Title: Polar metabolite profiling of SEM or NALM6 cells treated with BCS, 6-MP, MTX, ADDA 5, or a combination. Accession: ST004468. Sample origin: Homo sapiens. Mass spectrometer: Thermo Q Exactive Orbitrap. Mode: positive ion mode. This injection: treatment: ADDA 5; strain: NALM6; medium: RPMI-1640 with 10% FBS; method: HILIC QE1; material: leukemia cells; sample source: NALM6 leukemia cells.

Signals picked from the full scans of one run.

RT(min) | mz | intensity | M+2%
3.58 | 270.096 | 1.9e5 | -
3.58 | 361.123 | 1.4e5 | -
3.58 | 299.073 | 1.2e5 | -
3.58 | 178.159 | 1.2e5 | -
3.58 | 415.172 | 1.0e5 | -
3.61 | 377.984 | 4.2e5 | -
3.61 | 154.049 | 3.6e5 | -
3.63 | 241.154 | 4.4e5 | -
3.63 | 140.034 | 2.7e5 | -
3.63 | 229.154 | 1.4e5 | -
3.63 | 152.016 | 8.4e4 | -
3.69 | 139.050 | 6.5e5 | -
3.69 | 184.071 | 4.4e5 | -
3.69 | 86.060 | 3.1e5 | -
3.69 | 427.166 | 1.1e5 | -
3.69 | 164.143 | 1.1e5 | -
3.69 | 772.582 | 8.2e4 | -
3.71 | 157.097 | 7.5e5 | -
3.71 | 303.070 | 2.9e5 | -
3.71 | 114.055 | 2.0e5 | -
3.71 | 290.123 | 1.5e5 | -
3.71 | 442.036 | 1.3e5 | -
3.71 | 254.084 | 1.2e5 | -
3.71 | 251.102 | 1.0e5 | -
3.71 | 426.005 | 6.6e4 | -
3.74 | 217.081 | 5.7e5 | -
3.74 | 315.118 | 2.1e5 | -
3.74 | 187.107 | 1.0e5 | -
3.77 | 281.099 | 5.2e5 | -
3.77 | 199.071 | 3.5e5 | -
3.77 | 155.045 | 3.4e5 | -
3.77 | 146.081 | 2.3e5 | -
3.77 | 136.055 | 1.7e5 | -
3.77 | 167.045 | 1.6e5 | -
3.77 | 173.055 | 1.3e5 | -
3.77 | 191.066 | 1.2e5 | -
3.77 | 169.097 | 8.5e4 | -
3.79 | 103.054 | 1.3e5 | -
3.79 | 124.063 | 1.2e5 | -
3.79 | 817.931 | 9.9e4 | -
3.79 | 170.117 | 8.1e4 | -
3.82 | 286.091 | 3.0e5 | -
3.82 | 118.065 | 2.4e5 | -
3.82 | 152.107 | 1.5e5 | -
3.82 | 172.133 | 1.5e5 | -
3.82 | 119.035 | 1.5e5 | -
3.82 | 176.091 | 9.6e4 | -
3.82 | 149.059 | 9.0e4 | -
3.82 | 138.091 | 8.7e4 | -
3.82 | 267.097 | 8.2e4 | -
3.82 | 312.126 | 7.8e4 | -
3.85 | 137.059 | 6.3e5 | -
3.85 | 245.113 | 5.8e5 | -
3.85 | 111.081 | 4.8e5 | -
3.85 | 244.081 | 3.2e5 | -
3.85 | 146.117 | 2.8e5 | -
3.85 | 187.071 | 2.6e5 | -
3.85 | 259.093 | 2.4e5 | -
3.85 | 401.985 | 2.2e5 | -
3.85 | 150.127 | 1.5e5 | -
3.85 | 282.132 | 1.4e5 | -
3.85 | 414.043 | 1.3e5 | -
3.85 | 370.999 | 1.1e5 | -
3.85 | 131.085 | 1.1e5 | -
3.85 | 813.617 | 1.0e5 | -
3.85 | 154.061 | 1.0e5 | -
3.85 | 255.098 | 9.9e4 | -
3.85 | 407.000 | 9.6e4 | -
3.85 | 382.016 | 9.1e4 | -
3.85 | 314.341 | 6.9e4 | -
3.87 | 128.101 | 5.7e5 | -
3.87 | 241.081 | 2.9e5 | -
3.87 | 136.067 | 1.8e5 | -
3.87 | 187.079 | 1.3e5 | -
3.87 | 127.039 | 1.1e5 | -
3.87 | 158.090 | 1.1e5 | -
3.87 | 569.009 | 9.0e4 | -
3.90 | 199.116 | 9.6e4 | -
3.90 | 112.095 | 8.5e4 | -
3.90 | 763.597 | 8.3e4 | -
3.90 | 171.103 | 8.0e4 | -
3.93 | 198.076 | 6.1e5 | -
3.93 | 114.066 | 3.6e5 | -
3.93 | 681.482 | 8.5e4 | -
4.01 | 230.113 | 5.2e5 | -
4.01 | 243.061 | 4.4e5 | -
4.01 | 162.055 | 4.1e5 | -
4.01 | 379.976 | 4.0e5 | -
4.01 | 243.023 | 2.2e5 | -
4.01 | 124.124 | 1.8e5 | -
4.01 | 178.108 | 1.4e5 | -
4.01 | 187.107 | 1.1e5 | -
4.01 | 125.092 | 1.0e5 | -
4.03 | 112.039 | 5.3e5 | -
4.03 | 254.107 | 3.7e5 | -
4.03 | 291.118 | 2.2e5 | -
4.03 | 72.068 | 1.9e5 | -
4.03 | 190.049 | 1.8e5 | -
4.03 | 201.050 | 8.1e4 | -
4.03 | 206.102 | 7.8e4 | -
4.03 | 275.087 | 7.7e4 | -
4.06 | 253.116 | 1.6e5 | -
4.06 | 147.055 | 7.1e4 | -
4.08 | 165.065 | 5.9e5 | -
4.08 | 273.119 | 1.2e5 | -
4.08 | 415.172 | 9.1e4 | -
4.08 | 270.242 | 6.9e4 | -
4.11 | 254.124 | 5.7e5 | -
4.11 | 124.082 | 5.4e5 | -
4.11 | 74.060 | 5.0e5 | -
4.11 | 82.052 | 3.2e5 | -
4.11 | 139.074 | 2.3e5 | -
4.11 | 136.112 | 1.6e5 | -
4.11 | 152.081 | 7.9e4 | -
4.14 | 373.123 | 1.3e5 | -
4.14 | 272.076 | 7.9e4 | -
4.16 | 271.038 | 5.0e5 | -
4.16 | 166.049 | 4.5e5 | -
4.16 | 225.069 | 1.6e5 | -
4.16 | 238.082 | 1.1e5 | -
4.16 | 315.174 | 9.3e4 | -
4.16 | 341.043 | 7.8e4 | -
4.16 | 128.034 | 7.3e4 | -
4.16 | 110.071 | 7.2e4 | -
4.19 | 395.971 | 2.0e5 | -
4.19 | 185.055 | 1.6e5 | -
4.19 | 201.077 | 8.6e4 | -
4.22 | 89.997 | 2.5e5 | -
4.22 | 491.983 | 2.3e5 | -
4.22 | 155.056 | 9.9e4 | -
4.22 | 108.044 | 9.8e4 | -
4.22 | 278.120 | 8.8e4 | -
4.24 | 809.586 | 7.0e4 | -
4.27 | 226.070 | 1.7e5 | -
4.27 | 367.058 | 1.2e5 | -
4.30 | 351.010 | 6.5e5 | -
4.30 | 612.999 | 5.8e5 | -
4.30 | 380.984 | 5.4e5 | -
4.30 | 382.999 | 4.5e5 | -
4.30 | 566.993 | 3.4e5 | -
4.30 | 153.042 | 3.2e5 | -
4.30 | 581.009 | 2.9e5 | -
4.30 | 610.983 | 2.8e5 | -
4.30 | 346.978 | 2.6e5 | -
4.30 | 294.054 | 2.3e5 | -
4.30 | 304.050 | 2.3e5 | -
4.30 | 398.010 | 2.2e5 | -
4.30 | 362.973 | 2.1e5 | -
4.30 | 352.018 | 2.1e5 | -
4.30 | 348.994 | 2.0e5 | -
4.30 | 565.998 | 2.0e5 | -
4.30 | 452.021 | 2.0e5 | -
4.30 | 569.009 | 1.9e5 | -
4.30 | 628.993 | 1.9e5 | -
4.30 | 429.016 | 1.9e5 | -
4.30 | 430.000 | 1.8e5 | -
4.30 | 184.079 | 1.8e5 | -
4.30 | 309.065 | 1.7e5 | -
4.30 | 122.005 | 1.7e5 | -
4.30 | 544.031 | 1.6e5 | -
4.30 | 298.048 | 1.5e5 | -
4.30 | 378.075 | 1.4e5 | -
4.30 | 479.032 | 1.3e5 | -
4.30 | 382.016 | 1.3e5 | -
4.30 | 302.989 | 1.2e5 | -
4.30 | 282.054 | 1.1e5 | -
4.30 | 338.018 | 1.1e5 | -
4.30 | 156.011 | 1.1e5 | -
4.30 | 320.999 | 1.1e5 | -
4.30 | 158.117 | 9.2e4 | -
4.30 | 175.148 | 5.9e4 | -
4.32 | 417.003 | 7.3e5 | -
4.32 | 270.315 | 1.8e5 | -
4.32 | 202.094 | 1.0e5 | -
4.32 | 681.482 | 6.2e4 | -
4.35 | 158.044 | 2.7e5 | -
4.35 | 204.123 | 2.3e5 | -
4.35 | 186.066 | 1.8e5 | -
4.35 | 335.106 | 1.3e5 | -
4.35 | 427.166 | 8.3e4 | -
4.35 | 103.500 | 8.2e4 | -
4.35 | 156.085 | 8.1e4 | -
4.35 | 274.103 | 7.3e4 | -
4.38 | 122.060 | 3.6e5 | -
4.38 | 124.063 | 2.1e5 | -
4.38 | 142.062 | 1.7e5 | -
4.38 | 182.044 | 1.5e5 | -
4.38 | 528.073 | 8.8e4 | -
4.38 | 215.074 | 8.6e4 | -
4.38 | 393.289 | 8.3e4 | -
4.38 | 113.034 | 8.1e4 | -
4.38 | 287.033 | 7.4e4 | -
4.38 | 202.180 | 6.6e4 | -
4.40 | 82.052 | 6.5e5 | -
4.40 | 330.081 | 2.0e5 | -
4.40 | 186.067 | 1.7e5 | -
4.40 | 124.123 | 1.7e5 | -
4.40 | 212.072 | 1.6e5 | -
4.40 | 338.341 | 1.4e5 | -
4.40 | 72.068 | 1.1e5 | -
4.40 | 234.060 | 1.1e5 | -
4.40 | 304.102 | 1.1e5 | -
4.40 | 174.089 | 1.0e5 | -
4.40 | 124.096 | 9.6e4 | -
4.40 | 103.039 | 9.3e4 | -
4.40 | 256.038 | 8.2e4 | -
4.40 | 173.099 | 8.0e4 | -
4.40 | 329.004 | 7.4e4 | -
4.46 | 124.082 | 3.8e5 | -
4.48 | 413.021 | 2.3e5 | -
4.48 | 205.090 | 8.8e4 | -
4.48 | 237.163 | 6.1e4 | -
4.51 | 406.015 | 2.9e5 | -
4.51 | 380.964 | 9.4e4 | -
4.51 | 261.107 | 9.0e4 | -
4.51 | 290.240 | 8.6e4 | -
4.51 | 125.092 | 7.3e4 | -
4.51 | 354.227 | 6.8e4 | -
4.51 | 548.227 | 5.9e4 | -
4.54 | 395.994 | 4.3e5 | -
4.54 | 791.966 | 1.2e5 | -
4.56 | 266.088 | 4.8e5 | -
4.56 | 203.074 | 1.2e5 | -
4.59 | 169.060 | 1.9e5 | -
4.59 | 299.073 | 6.7e4 | -
4.62 | 187.180 | 3.5e5 | -
4.62 | 413.968 | 1.7e5 | -
4.62 | 368.008 | 8.3e4 | -
4.62 | 396.998 | 8.2e4 | -
4.64 | 413.976 | 4.8e5 | -
4.64 | 413.982 | 4.4e5 | -
4.64 | 89.995 | 1.7e5 | -
4.64 | 417.996 | 8.1e4 | -
4.67 | 345.086 | 5.6e5 | -
4.67 | 127.050 | 3.8e5 | -
4.67 | 323.087 | 2.9e5 | -
4.67 | 199.983 | 2.8e5 | -
4.67 | 276.071 | 2.6e5 | -
4.67 | 269.076 | 2.3e5 | -
4.67 | 454.054 | 2.2e5 | -
4.67 | 384.085 | 2.2e5 | -
4.67 | 561.073 | 2.1e5 | -
4.67 | 550.075 | 1.5e5 | -
4.67 | 332.097 | 1.4e5 | -
4.70 | 431.092 | 7.3e5 | -
4.70 | 246.060 | 6.7e5 | -
4.70 | 385.069 | 4.4e5 | -
4.70 | 124.093 | 2.6e5 | -
4.70 | 348.064 | 2.1e5 | -
4.70 | 341.097 | 2.0e5 | -
4.70 | 385.087 | 2.0e5 | -
4.70 | 146.980 | 1.6e5 | -
4.70 | 238.082 | 1.5e5 | -
4.70 | 274.091 | 1.4e5 | -
4.70 | 200.055 | 1.3e5 | -
4.70 | 153.111 | 1.3e5 | -
4.70 | 132.096 | 1.1e5 | -
4.70 | 206.102 | 1.1e5 | -
4.70 | 139.113 | 8.6e4 | -
4.72 | 301.048 | 6.0e5 | -
4.72 | 359.108 | 4.2e5 | -
4.72 | 217.097 | 3.5e5 | -
4.72 | 206.065 | 3.3e5 | -
4.72 | 211.071 | 3.1e5 | -
4.72 | 228.133 | 2.9e5 | -
4.72 | 316.066 | 2.8e5 | -
4.72 | 227.066 | 2.3e5 | -
4.72 | 101.034 | 2.1e5 | -
4.72 | 188.091 | 1.8e5 | -
4.72 | 335.105 | 1.8e5 | -
4.72 | 272.087 | 1.6e5 | -
4.72 | 591.084 | 1.5e5 | -
4.72 | 242.065 | 1.4e5 | -
4.72 | 217.118 | 1.3e5 | -
4.72 | 293.041 | 1.2e5 | -
4.72 | 91.107 | 1.1e5 | -
4.72 | 329.097 | 1.1e5 | -
4.72 | 168.090 | 1.1e5 | -
4.72 | 247.092 | 1.0e5 | -
4.72 | 427.166 | 9.7e4 | -
4.72 | 316.102 | 8.4e4 | -
4.75 | 138.115 | 7.3e5 | -
4.75 | 188.055 | 4.6e5 | -
4.75 | 179.081 | 4.0e5 | -
4.75 | 229.081 | 3.8e5 | -
4.75 | 225.086 | 3.3e5 | -
4.75 | 82.052 | 3.1e5 | -
4.75 | 335.015 | 2.4e5 | -
4.75 | 361.123 | 2.2e5 | -
4.75 | 526.021 | 2.0e5 | -
4.75 | 144.080 | 1.8e5 | -
4.75 | 89.071 | 1.8e5 | -
4.75 | 193.090 | 1.7e5 | -
4.75 | 211.053 | 1.5e5 | -
4.75 | 181.097 | 1.4e5 | -
4.75 | 370.999 | 1.2e5 | -
4.75 | 126.066 | 9.7e4 | -
4.75 | 172.141 | 8.8e4 | -
4.77 | 285.107 | 2.5e5 | -
4.77 | 147.080 | 1.3e5 | -
4.77 | 369.092 | 9.9e4 | -
4.77 | 325.102 | 9.9e4 | -
4.80 | 319.020 | 6.1e5 | -
4.80 | 445.108 | 4.7e5 | -
4.80 | 207.076 | 2.8e5 | -
4.80 | 244.093 | 2.5e5 | -
4.80 | 350.080 | 2.1e5 | -
4.80 | 284.098 | 1.9e5 | -
4.80 | 299.087 | 1.3e5 | -
4.80 | 421.334 | 1.3e5 | -
4.80 | 301.089 | 1.3e5 | -
4.80 | 704.577 | 1.1e5 | -
4.80 | 193.158 | 1.1e5 | -
4.80 | 97.076 | 1.1e5 | -
4.80 | 212.102 | 1.0e5 | -
4.80 | 794.604 | 1.0e5 | -
4.80 | 200.164 | 9.9e4 | -
4.80 | 257.113 | 9.5e4 | -
4.80 | 399.103 | 9.3e4 | -
4.83 | 299.123 | 3.2e5 | -
4.83 | 187.071 | 2.9e5 | -
4.83 | 434.934 | 2.9e5 | -
4.83 | 76.039 | 2.6e5 | -
4.83 | 277.102 | 2.6e5 | -
4.83 | 264.079 | 2.3e5 | -
4.83 | 460.041 | 2.2e5 | -
4.83 | 317.134 | 1.4e5 | -
4.83 | 198.185 | 1.3e5 | -
4.83 | 164.091 | 1.3e5 | -
4.83 | 359.371 | 1.1e5 | -
4.83 | 185.055 | 1.1e5 | -
4.83 | 278.120 | 1.0e5 | -
4.83 | 251.102 | 9.4e4 | -
4.85 | 123.079 | 6.6e5 | -
4.85 | 322.093 | 2.9e5 | -
4.85 | 111.066 | 2.4e5 | -
4.85 | 163.097 | 2.4e5 | -
4.85 | 99.055 | 2.3e5 | -
4.85 | 139.074 | 1.9e5 | -
4.85 | 72.068 | 1.8e5 | -
4.85 | 336.325 | 1.1e5 | -
4.85 | 327.118 | 1.1e5 | -
4.85 | 107.060 | 8.4e4 | -
4.85 | 124.063 | 8.0e4 | -
4.88 | 213.086 | 6.9e5 | -
4.88 | 100.063 | 5.5e5 | -
4.88 | 85.039 | 5.5e5 | -
4.88 | 140.082 | 4.1e5 | -
4.88 | 270.315 | 2.4e5 | -
4.88 | 254.084 | 1.4e5 | -
4.88 | 154.097 | 1.2e5 | -
4.88 | 258.097 | 1.2e5 | -
4.88 | 151.021 | 8.1e4 | -
4.91 | 227.102 | 4.6e5 | -
4.91 | 506.256 | 4.0e5 | -
4.91 | 396.198 | 3.5e5 | -
4.91 | 190.071 | 2.6e5 | -
4.91 | 228.097 | 2.4e5 | -
4.91 | 85.076 | 2.2e5 | -
4.91 | 163.071 | 2.1e5 | -
4.91 | 759.572 | 1.9e5 | -
4.91 | 115.061 | 1.3e5 | -
4.91 | 246.068 | 1.2e5 | -
4.91 | 270.115 | 1.2e5 | -
4.91 | 785.586 | 1.2e5 | -
4.91 | 166.053 | 1.2e5 | -
4.91 | 145.060 | 1.1e5 | -
4.91 | 309.227 | 1.1e5 | -
4.91 | 328.175 | 1.1e5 | -
4.91 | 176.139 | 1.0e5 | -
4.91 | 196.108 | 9.8e4 | -
4.91 | 143.056 | 9.8e4 | -
4.91 | 326.105 | 9.7e4 | -
4.93 | 140.034 | 4.7e5 | -
4.93 | 130.061 | 3.8e5 | -
4.93 | 152.054 | 2.1e5 | -
4.93 | 330.336 | 1.4e5 | -
4.93 | 128.058 | 1.4e5 | -
4.93 | 256.081 | 1.3e5 | -
4.93 | 138.091 | 1.0e5 | -
4.93 | 299.073 | 9.8e4 | -
4.93 | 368.424 | 9.6e4 | -
4.93 | 334.113 | 8.4e4 | -
4.96 | 522.251 | 1.5e5 | -
4.96 | 200.103 | 1.4e5 | -
4.96 | 213.098 | 1.1e5 | -
4.96 | 211.169 | 1.0e5 | -
4.96 | 157.071 | 9.0e4 | -
4.99 | 172.067 | 2.9e5 | -
4.99 | 170.081 | 9.1e4 | -
5.01 | 109.063 | 6.6e5 | -
5.01 | 158.068 | 5.4e5 | -
5.01 | 155.068 | 5.1e5 | -
5.01 | 86.060 | 3.9e5 | -
5.01 | 104.053 | 3.0e5 | -
5.01 | 140.044 | 2.1e5 | -
5.01 | 137.045 | 2.0e5 | -
5.01 | 215.130 | 1.3e5 | -
5.01 | 160.096 | 1.2e5 | -
5.01 | 107.065 | 9.0e4 | -
